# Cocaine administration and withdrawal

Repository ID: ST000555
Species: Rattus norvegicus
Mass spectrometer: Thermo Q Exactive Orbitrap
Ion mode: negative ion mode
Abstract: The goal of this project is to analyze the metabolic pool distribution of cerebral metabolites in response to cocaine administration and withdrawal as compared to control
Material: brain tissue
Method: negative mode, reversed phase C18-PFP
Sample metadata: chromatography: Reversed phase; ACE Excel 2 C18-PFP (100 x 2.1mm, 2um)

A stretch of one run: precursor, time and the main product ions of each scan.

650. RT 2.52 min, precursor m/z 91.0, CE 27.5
large: 90.9
small: 58.9, 71.0, 88.9

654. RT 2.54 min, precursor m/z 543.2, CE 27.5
large: 338.0, 355.2, 397.1, 414.1, 525.1
small: 339.1, 356.2, 396.3, 398.1, 415.1, 484.1, 485.2, 524.1, 526.2

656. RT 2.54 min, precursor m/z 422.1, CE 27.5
large: 378.0, 405.0
small: 334.1, 379.1, 406.1

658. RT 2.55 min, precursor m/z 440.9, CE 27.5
large: 379.1, 380.1, 397.1, 424.1
small: 162.1, 173.0, 206.0, 223.1, 282.1, 326.0, 335.4, 336.2, 361.0, 423.3

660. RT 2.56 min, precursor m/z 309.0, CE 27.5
large: 265.0

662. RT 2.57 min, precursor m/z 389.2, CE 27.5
large: 195.0, 263.1, 265.1, 309.0
small: 162.0, 180.0, 196.1, 233.0, 248.2, 264.1, 302.1, 307.0, 310.1, 370.2

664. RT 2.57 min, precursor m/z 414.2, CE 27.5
large: 341.1, 353.1, 396.3, 397.1
small: 190.0, 293.1, 294.1, 334.1, 342.2, 354.1, 355.1, 370.2, 379.1, 398.1

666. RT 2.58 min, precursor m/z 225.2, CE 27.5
large: 82.9, 143.1, 207.1
small: 80.9, 84.0, 125.1, 180.0, 182.1, 192.1, 208.1, 209.1

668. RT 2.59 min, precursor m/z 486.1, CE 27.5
large: 192.1, 295.0
small: 190.0, 249.1, 251.0, 332.1, 376.1, 441.3, 442.1, 468.1, 469.2

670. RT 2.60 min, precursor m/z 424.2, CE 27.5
large: 406.0, 407.1
small: 345.0, 379.1, 380.1, 408.2

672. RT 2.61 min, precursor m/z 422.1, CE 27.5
large: 378.0, 405.0
small: 334.1

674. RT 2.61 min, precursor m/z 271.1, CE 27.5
large: 131.0, 196.2, 227.0
small: 112.9, 131.9, 157.0, 183.1, 197.2, 209.1, 228.1, 243.3, 244.2, 249.0, 253.2

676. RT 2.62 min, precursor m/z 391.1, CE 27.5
large: 264.1, 307.1, 308.1
small: 231.1, 245.1, 246.1, 249.1, 263.1, 265.1, 271.1, 289.1, 290.1, 309.1, 310.1

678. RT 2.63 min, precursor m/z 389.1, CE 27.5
large: 263.1, 307.1
small: 195.0, 230.0, 231.1, 233.0, 245.1, 248.0, 264.1, 289.1, 292.1, 308.2, 309.1, 374.0

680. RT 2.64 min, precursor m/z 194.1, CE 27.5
large: 80.0
small: 122.9, 123.7, 135.0, 152.0, 186.5, 194.2

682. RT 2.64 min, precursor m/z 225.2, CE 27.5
large: 82.9, 207.0
small: 81.0, 84.0, 125.0, 143.1, 181.0, 208.1, 209.0

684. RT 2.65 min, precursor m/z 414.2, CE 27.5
large: 338.1, 355.1
small: 189.9, 282.2, 341.1, 353.1, 356.2, 396.1, 397.1

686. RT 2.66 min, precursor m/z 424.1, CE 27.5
large: 406.0, 407.0
small: 378.9, 380.2

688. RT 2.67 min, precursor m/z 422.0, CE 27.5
large: 378.0, 405.0
small: 334.1

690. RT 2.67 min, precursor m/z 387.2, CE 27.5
large: 263.2, 290.1, 305.1
small: 246.2, 255.1, 258.2, 261.1, 264.1, 268.2, 291.2, 292.1, 306.0, 342.1, 372.0

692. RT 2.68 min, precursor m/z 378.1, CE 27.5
large: 334.0, 361.1
small: 335.2, 359.2, 360.0, 362.1

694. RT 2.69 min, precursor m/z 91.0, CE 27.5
large: 90.9
small: 59.0, 70.9, 88.9

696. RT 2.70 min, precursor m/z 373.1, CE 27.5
large: 148.9, 223.0, 355.3, 356.2
small: 121.0, 205.4, 206.1, 285.2, 300.2, 311.2, 312.2, 329.2, 343.2, 357.2

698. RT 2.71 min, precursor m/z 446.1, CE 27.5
large: 366.1
small: 334.2, 364.2, 367.2

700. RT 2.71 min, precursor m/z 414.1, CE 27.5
large: 355.1
small: 338.1, 396.2

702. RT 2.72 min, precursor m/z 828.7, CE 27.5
large: 338.2, 414.1
small: 294.1, 355.1

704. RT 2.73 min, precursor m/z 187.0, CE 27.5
large: 79.8, 106.9, 187.0
small: 80.9, 108.0, 125.0

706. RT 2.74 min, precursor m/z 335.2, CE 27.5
large: 96.9, 255.2, 307.1, 317.1
small: 149.1, 167.2, 211.1, 256.2, 263.1, 273.2, 291.1, 308.2, 316.0, 318.3

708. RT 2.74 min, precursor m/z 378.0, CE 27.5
large: 334.1, 361.1
small: 335.1

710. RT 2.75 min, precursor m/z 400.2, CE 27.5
large: 192.0, 207.1, 383.2
small: 146.1, 190.0, 356.0

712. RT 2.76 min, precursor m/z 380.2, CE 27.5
large: 363.1
small: 334.5, 335.1, 336.2, 362.2, 364.2

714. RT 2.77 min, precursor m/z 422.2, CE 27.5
large: 405.1
small: 334.1, 378.0, 379.0, 406.1

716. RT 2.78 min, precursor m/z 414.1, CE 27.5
large: 338.2, 355.1
small: 282.1, 337.2, 396.1, 397.1

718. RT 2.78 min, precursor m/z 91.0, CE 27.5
large: 90.9
small: 58.9, 71.0, 89.0

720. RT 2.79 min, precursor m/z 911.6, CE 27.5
large: 867.3, 868.4
small: 823.4, 824.5, 887.2, 901.6

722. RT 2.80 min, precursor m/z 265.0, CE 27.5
large: 192.9, 194.0, 223.0, 237.0
small: 159.9, 171.9, 173.1, 178.0, 179.0, 191.0, 206.0, 231.1, 238.0, 250.1

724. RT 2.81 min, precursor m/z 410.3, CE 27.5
large: 263.1, 281.1, 392.2
small: 127.9, 219.2, 260.0, 264.1, 282.3, 348.3, 366.3, 367.2, 391.6, 393.3

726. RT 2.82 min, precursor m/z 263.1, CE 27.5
large: 98.0, 116.0
small: 99.2, 115.0, 142.0, 178.1, 179.1, 187.9, 193.1, 201.1, 207.0, 219.0, 244.1, 245.2

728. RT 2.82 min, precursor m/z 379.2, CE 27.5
large: 217.0
small: 218.1, 334.1, 335.2, 336.2, 361.1, 362.1, 363.1

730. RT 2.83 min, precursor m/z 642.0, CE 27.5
large: 633.0
small: 229.1, 273.2, 370.1, 371.2, 496.1, 504.7, 576.5, 611.5, 620.1, 621.0, 624.2, 624.8, 634.0

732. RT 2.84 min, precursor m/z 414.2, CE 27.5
large: 338.1, 355.1
small: 282.2, 337.5, 339.1, 354.5, 356.1, 369.2, 396.1, 397.1

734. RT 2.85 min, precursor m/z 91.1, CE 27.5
large: 91.0
small: 59.0, 70.9, 89.1

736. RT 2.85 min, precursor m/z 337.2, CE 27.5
large: 257.1
small: 96.8, 256.3, 258.2, 294.2, 319.1

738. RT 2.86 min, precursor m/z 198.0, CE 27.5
large: 181.0

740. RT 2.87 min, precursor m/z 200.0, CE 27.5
large: 183.0
small: 182.0

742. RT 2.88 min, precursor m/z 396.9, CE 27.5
large: 198.1
small: 181.0

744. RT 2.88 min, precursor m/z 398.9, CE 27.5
large: 198.0, 199.0
small: 200.0

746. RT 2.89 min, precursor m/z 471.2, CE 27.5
large: 453.4, 454.1
small: 392.2, 398.3, 410.2, 436.0

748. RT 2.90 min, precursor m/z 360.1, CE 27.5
large: 270.0, 312.0
small: 198.0, 240.0, 282.1, 300.0, 342.0

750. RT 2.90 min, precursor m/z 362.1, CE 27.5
large: 200.0, 271.1, 272.0, 312.9, 314.0
small: 198.0, 199.0, 242.1, 270.0, 284.1, 301.0, 302.0, 343.0, 344.1

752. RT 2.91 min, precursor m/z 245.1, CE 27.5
large: 201.1

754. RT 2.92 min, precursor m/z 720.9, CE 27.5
large: 360.0
small: 270.1, 312.0

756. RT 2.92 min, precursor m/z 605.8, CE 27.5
large: 360.0
small: 198.1, 269.9, 312.0

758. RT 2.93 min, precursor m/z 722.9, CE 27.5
large: 360.0, 361.0
small: 269.9, 271.0, 294.1, 312.1, 313.1, 362.0

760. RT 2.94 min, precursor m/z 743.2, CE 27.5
large: 581.1, 653.0
small: 269.9, 292.1, 312.0, 351.8, 360.1, 380.1, 381.1, 419.3, 491.1, 563.1, 582.1, 654.1

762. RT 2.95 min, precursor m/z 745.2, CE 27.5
large: 583.0, 654.2, 655.1
small: 360.0, 384.2, 456.1, 486.2, 493.1, 546.1, 564.2, 565.1, 581.2, 582.1, 653.3

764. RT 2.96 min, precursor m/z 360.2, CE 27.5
large: 270.0, 312.1
small: 198.0, 282.2, 300.0, 324.1, 342.1

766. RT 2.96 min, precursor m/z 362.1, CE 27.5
large: 271.0, 272.0, 314.1
small: 198.0, 199.0, 200.1, 269.9, 301.1, 302.1, 313.1, 325.0, 326.1, 342.9, 344.1

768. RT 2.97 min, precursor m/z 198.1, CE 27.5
large: 180.9
small: 153.0, 165.1, 181.9

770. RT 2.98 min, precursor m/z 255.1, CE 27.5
large: 212.1, 240.0
small: 211.2, 213.2, 241.2, 255.1
